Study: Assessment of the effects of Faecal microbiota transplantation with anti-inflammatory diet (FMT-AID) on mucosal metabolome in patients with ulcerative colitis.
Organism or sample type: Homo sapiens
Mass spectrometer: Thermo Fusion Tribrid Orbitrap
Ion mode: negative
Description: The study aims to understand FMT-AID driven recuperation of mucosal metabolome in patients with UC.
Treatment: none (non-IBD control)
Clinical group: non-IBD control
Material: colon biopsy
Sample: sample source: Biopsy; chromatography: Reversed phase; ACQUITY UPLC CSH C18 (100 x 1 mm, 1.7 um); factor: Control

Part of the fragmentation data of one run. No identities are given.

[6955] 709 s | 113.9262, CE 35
52.4357:4 53.2364:4 54.8208:4 60.6860:4 61.6183:5 63.2637:4 63.4708:4 74.3577:4 83.7483:4 90.7577:4 97.9306:100 109.9025:4 113.9255:84

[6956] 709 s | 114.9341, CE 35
82.9984:6 84.9270:7 97.9306:100 114.9333:92

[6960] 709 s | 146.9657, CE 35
61.9878:100 81.0440:4 100.9327:10 101.9232:6 102.9313:53 102.9370:12 106.0407:4 110.8639:4 118.9260:4 126.9537:4 146.9651:5

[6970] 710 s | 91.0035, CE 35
52.8045:77 53.6093:81 54.4025:87 63.8508:80 65.7305:85 65.8056:91 66.4539:85 71.1069:84 75.6999:91 78.3963:96 83.3336:100

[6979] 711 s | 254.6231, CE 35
57.9697:6 74.0241:76 96.9594:100 140.8862:12 193.9914:7

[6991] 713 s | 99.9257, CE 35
52.7677:6 54.8370:5 57.4638:5 59.2522:5 66.4983:6 72.7977:5 78.2886:6 81.2328:8 99.9251:100

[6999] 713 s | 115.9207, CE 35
99.9251:100 115.9199:93

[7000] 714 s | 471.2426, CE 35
96.9594:30 471.2396:100

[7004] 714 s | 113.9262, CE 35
66.0345:4 81.9358:5 97.9306:100 113.9254:89

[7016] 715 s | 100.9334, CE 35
58.9012:41 59.8930:43 73.0889:45 100.9328:100

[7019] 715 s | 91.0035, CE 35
51.6777:100 61.2072:90 76.6260:89 78.3566:99

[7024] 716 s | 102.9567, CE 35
56.9405:100 61.1804:84 63.7980:72 65.7499:82 70.7365:85

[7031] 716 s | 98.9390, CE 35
53.4695:93 56.1823:93 56.2422:94 56.3915:91 58.1380:91 63.7289:99 75.2243:86 82.8485:100

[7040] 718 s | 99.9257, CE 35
59.0244:6 64.0924:6 68.0386:6 72.9592:7 99.9251:100

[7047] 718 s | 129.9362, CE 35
50.0636:6 56.9240:7 61.9878:100 88.0398:6 92.0896:6 97.9305:15 98.9385:9

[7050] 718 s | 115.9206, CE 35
83.9303:2 99.9251:100 115.9199:91

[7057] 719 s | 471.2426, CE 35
96.9594:29 471.2397:100

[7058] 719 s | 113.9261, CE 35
50.8943:5 68.9950:6 76.9089:5 93.9952:6 97.9307:100 113.9255:83

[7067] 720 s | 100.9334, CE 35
63.0253:57 63.9473:51 100.9328:100

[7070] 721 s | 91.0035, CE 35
53.0714:97 56.5990:88 76.7800:79 77.5506:100 80.6929:78

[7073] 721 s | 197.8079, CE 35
61.9877:5 68.9951:3 103.9758:5 112.9848:4 129.9750:2 160.8410:43 162.8381:100 197.8068:48

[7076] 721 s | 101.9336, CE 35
62.5795:88 67.5100:89 69.1485:90 75.0373:81 100.2209:100

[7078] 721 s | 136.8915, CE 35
52.9564:2 72.9278:2 93.0338:8 99.9251:23 101.9234:3 108.0209:2 136.8909:100

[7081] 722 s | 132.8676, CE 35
99.9251:19 100.9329:59 101.9234:2 102.9312:25 102.9369:4 115.9199:100 132.8669:18

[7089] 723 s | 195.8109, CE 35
158.8456:3 160.8411:100 164.8350:3 195.8098:33

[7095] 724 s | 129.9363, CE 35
56.9167:5 61.9878:100 86.0034:5 97.9307:6

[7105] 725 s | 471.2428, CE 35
96.9594:27 471.2397:100

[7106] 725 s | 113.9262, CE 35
52.7584:5 72.2987:5 79.5862:5 87.2188:6 97.9306:100 106.8175:7 113.9255:79

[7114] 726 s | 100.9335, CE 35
69.9583:57 79.9606:50 100.9328:100

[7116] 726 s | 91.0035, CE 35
56.5279:85 59.2608:79 60.4253:85 66.4169:100 66.5001:76 85.8423:77

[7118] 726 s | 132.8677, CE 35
99.9250:17 100.9329:58 102.9313:21 102.9371:5 115.9199:100 132.8670:33

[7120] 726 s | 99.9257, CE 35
62.4175:5 66.7301:5 70.8222:4 81.1426:4 99.9251:100

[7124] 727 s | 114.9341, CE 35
59.0332:5 66.9506:6 97.9306:100 114.9333:89

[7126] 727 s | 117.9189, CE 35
61.9842:3 99.9251:34 100.9252:100 101.9234:20 101.9293:4 107.9119:3 117.9183:25

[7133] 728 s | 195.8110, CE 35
110.9747:2 160.8411:100 164.8353:4 195.8098:36

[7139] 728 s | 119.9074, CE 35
50.8738:13 61.9878:100 72.4286:12 104.2420:16 108.2389:14 115.1115:13

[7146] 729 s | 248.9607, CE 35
92.9193:10 100.9329:4 112.9848:100 136.9087:6 136.9314:3 148.8156:2

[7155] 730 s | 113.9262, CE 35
54.9279:7 81.0913:6 97.9306:100 113.9255:81

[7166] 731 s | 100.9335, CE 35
71.0996:50 80.8678:45 92.8702:54 100.9328:100

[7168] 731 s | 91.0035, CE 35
50.7374:78 62.4474:86 64.4248:85 65.1911:89 68.9393:77 70.5004:100
